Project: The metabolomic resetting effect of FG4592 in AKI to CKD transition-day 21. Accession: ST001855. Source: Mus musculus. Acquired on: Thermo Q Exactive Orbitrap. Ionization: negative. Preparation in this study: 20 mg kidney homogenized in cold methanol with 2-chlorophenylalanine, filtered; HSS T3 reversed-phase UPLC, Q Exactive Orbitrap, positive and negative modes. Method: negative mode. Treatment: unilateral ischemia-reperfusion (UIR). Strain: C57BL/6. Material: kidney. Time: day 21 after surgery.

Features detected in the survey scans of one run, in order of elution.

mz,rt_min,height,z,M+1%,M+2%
125.899,10.14,3.8e4,-,-,-
189.041,10.14,2.7e4,-,-,-
405.205,10.14,3.6e4,-,-,-
150.041,10.14,2.7e4,-,-,-
510.235,10.15,1.2e5,1,32,-
275.097,10.15,1.1e5,-,-,-
599.255,10.15,3.0e4,-,-,-
281.140,10.15,3.0e4,-,-,-
395.211,10.15,2.8e4,-,-,-
168.040,10.15,2.5e4,-,-,-
408.243,10.16,2.6e4,-,-,-
223.046,10.17,3.3e4,-,-,-
116.070,10.18,6.2e5,-,-,-
134.046,10.18,6.2e5,-,-,-
242.140,10.18,9.5e4,-,-,-
147.019,10.18,3.7e4,-,-,-
236.979,10.18,2.8e4,-,-,-
380.975,10.18,2.7e4,-,-,-
116.034,10.19,2.5e5,-,-,-
361.210,10.19,4.3e4,-,-,-
219.069,10.19,3.4e4,-,-,-
146.081,10.19,2.6e4,-,-,-
135.893,10.20,3.5e5,-,-,-
451.144,10.20,5.4e4,-,-,-
159.076,10.20,2.6e4,-,-,-
598.248,10.22,7.8e4,-,-,-
116.070,10.22,6.8e5,-,-,-
117.018,10.22,3.0e5,-,-,-
415.217,10.22,5.0e4,-,-,-
438.253,10.22,3.2e4,-,-,-
240.160,10.22,2.9e4,-,-,-
162.076,10.22,2.8e4,-,-,-
209.085,10.23,6.2e4,-,-,-
140.024,10.23,3.3e4,-,-,-
273.081,10.23,3.2e4,-,-,-
119.946,10.24,7.3e4,-,-,-
316.123,10.24,5.3e4,-,-,-
242.943,10.24,3.0e4,-,-,-
187.050,10.24,2.9e4,-,-,-
135.893,10.25,3.6e5,-,-,-
118.050,10.25,2.8e5,-,-,-
207.069,10.25,5.4e4,-,-,-
163.050,10.25,3.8e4,-,-,-
132.055,10.25,2.6e4,-,-,-
130.038,10.25,2.5e4,-,-,-
134.046,10.26,5.9e5,-,-,-
135.970,10.26,3.5e5,-,-,-
136.998,10.26,2.8e5,-,-,-
183.102,10.26,1.4e5,-,-,-
476.183,10.26,6.1e4,-,-,-
497.186,10.26,4.3e4,-,-,-
380.212,10.26,3.8e4,-,-,-
322.170,10.26,3.7e4,-,-,-
257.140,10.26,3.1e4,-,-,-
116.070,10.27,7.2e5,-,-,-
218.963,10.27,4.4e4,-,-,-
369.967,10.27,4.4e4,-,-,-
267.116,10.27,2.5e4,-,-,-
151.039,10.28,4.0e5,-,-,-
414.214,10.28,2.1e5,-,-,-
288.044,10.28,2.1e5,1,13,-
289.042,10.28,1.7e5,-,-,-
386.970,10.28,1.6e5,1,30,-
154.946,10.28,1.4e5,-,-,-
387.195,10.28,1.1e5,1,28,-
371.006,10.28,6.8e4,-,-,-
428.018,10.28,5.2e4,-,-,-
277.145,10.28,4.3e4,-,-,-
402.996,10.28,3.9e4,-,-,-
192.037,10.28,3.6e4,-,-,-
639.270,10.28,3.0e4,-,-,-
150.040,10.28,2.8e4,-,-,-
324.021,10.30,3.9e5,-,-,-
117.018,10.30,3.1e5,-,-,-
172.957,10.30,2.6e5,-,-,-
142.923,10.30,1.6e5,-,-,-
383.211,10.30,1.6e5,1,18,-
492.261,10.30,1.4e5,1,32,-
400.999,10.30,8.8e4,-,-,-
528.238,10.30,7.5e4,-,-,-
404.981,10.30,5.2e4,-,-,-
395.211,10.30,4.5e4,-,-,-
173.956,10.30,3.3e4,-,-,-
373.003,10.30,2.8e4,-,-,-
269.140,10.30,2.6e4,-,-,-
169.833,10.32,2.1e5,-,-,-
167.836,10.32,1.6e5,-,-,-
171.830,10.32,8.1e4,-,-,-
197.807,10.32,4.7e4,-,-,-
177.030,10.32,3.5e4,-,-,-
403.177,10.32,3.1e4,-,-,-
411.243,10.32,2.8e4,-,-,-
377.086,10.32,2.6e4,-,-,-
153.066,10.32,2.6e4,-,-,-
392.212,10.32,2.5e4,-,-,-
447.076,10.34,3.9e5,-,-,-
347.150,10.34,3.1e5,-,-,-
136.998,10.34,2.7e5,-,-,-
498.290,10.34,1.1e5,-,-,-
474.063,10.34,9.4e4,-,-,-
139.111,10.34,4.7e4,-,-,-
161.081,10.34,2.8e4,-,-,-
181.061,10.34,2.8e4,-,-,-
124.998,10.34,2.8e4,-,-,-
241.144,10.34,2.5e4,-,-,-
573.235,10.37,4.3e5,1,33,-
563.206,10.37,1.1e5,-,-,-
606.255,10.37,7.7e4,-,-,-
315.161,10.37,5.5e4,-,-,-
197.118,10.37,3.3e4,-,-,-
590.225,10.39,1.3e5,1,28,-
116.070,10.40,7.1e5,-,-,-
87.007,10.40,4.0e5,-,-,-
118.049,10.40,2.7e5,-,-,-
145.049,10.40,1.7e5,-,-,-
514.285,10.40,1.3e5,-,-,-
614.260,10.40,1.3e5,2,82,-
598.247,10.40,9.0e4,-,-,-
213.113,10.40,4.6e4,-,-,-
387.115,10.40,3.8e4,-,-,-
233.118,10.40,3.5e4,-,-,-
136.014,10.40,2.8e4,-,-,-
159.076,10.40,2.8e4,-,-,-
217.029,10.40,2.7e4,-,-,-
596.225,10.40,2.5e4,-,-,-
125.899,10.42,4.2e4,-,-,-
150.000,10.42,3.2e4,-,-,-
378.196,10.42,3.0e4,-,-,-
313.099,10.42,2.9e4,-,-,-
315.197,10.42,2.7e4,-,-,-
242.943,10.42,2.6e4,-,-,-
394.227,10.43,2.4e5,1,20,-
223.028,10.43,1.4e5,-,-,-
241.039,10.43,6.8e4,-,-,-
100.932,10.43,2.9e4,-,-,-
168.029,10.43,2.5e4,-,-,-
247.134,10.43,2.5e4,-,-,-
116.070,10.44,7.1e5,-,-,-
135.893,10.44,4.1e5,-,-,-
125.034,10.44,2.8e5,-,-,-
144.065,10.44,2.6e5,-,-,-
364.180,10.44,4.1e4,-,-,-
248.960,10.44,3.3e4,-,-,-
264.124,10.45,5.7e4,-,-,-
273.044,10.45,3.4e4,-,-,-
397.227,10.46,3.8e5,1,21,-
255.160,10.46,2.6e4,-,-,-
155.009,10.46,2.5e4,-,-,-
117.018,10.48,3.0e5,-,-,-
194.082,10.48,3.0e4,-,-,-
183.076,10.48,2.7e4,-,-,-
134.046,10.48,6.6e5,-,-,-
223.046,10.48,3.1e4,-,-,-
83.023,10.48,3.1e4,-,-,-
278.982,10.48,2.6e4,-,-,-
142.923,10.49,1.7e5,-,-,-
201.149,10.49,8.0e4,-,-,-
125.899,10.49,4.5e4,-,-,-
257.176,10.49,3.0e4,-,-,-
255.067,10.50,2.2e5,-,-,-
381.196,10.50,6.4e4,-,-,-
201.905,10.50,4.3e4,-,-,-
628.258,10.51,2.7e5,2,66,-
241.144,10.51,2.7e4,-,-,-
114.055,10.52,2.6e5,-,-,-
283.062,10.52,8.2e4,-,-,-
280.983,10.52,7.0e4,-,-,-
242.052,10.52,2.8e4,-,-,-
135.893,10.53,4.4e5,-,-,-
344.979,10.53,9.3e4,-,-,-
251.096,10.53,6.6e4,-,-,-
150.000,10.53,6.0e4,-,-,-
406.227,10.53,4.5e4,-,-,-
132.055,10.53,3.3e4,-,-,-
285.135,10.53,3.1e4,-,-,-
213.087,10.53,2.7e4,-,-,-
303.084,10.53,2.5e4,-,-,-
87.007,10.54,4.1e5,-,-,-
129.974,10.54,7.1e4,-,-,-
368.093,10.54,4.2e4,-,-,-
309.171,10.54,3.5e4,-,-,-
349.202,10.54,3.1e4,-,-,-
135.970,10.55,3.8e5,-,-,-
146.965,10.55,3.4e5,-,-,-
150.997,10.55,2.3e5,-,-,-
329.234,10.55,1.5e5,-,-,-
250.018,10.55,3.0e4,-,-,-
166.993,10.55,3.0e4,-,-,-
122.023,10.55,4.6e5,-,-,-
148.042,10.55,3.3e5,-,-,-
136.998,10.55,3.2e5,-,-,-
403.190,10.55,7.2e4,-,-,-
187.050,10.55,3.3e4,-,-,-
198.076,10.55,3.2e4,-,-,-
149.987,10.55,3.0e4,-,-,-
124.050,10.55,3.0e4,-,-,-
283.104,10.55,2.7e4,-,-,-
163.003,10.55,2.6e4,-,-,-
134.046,10.56,6.5e5,-,-,-
327.076,10.56,4.2e4,-,-,-
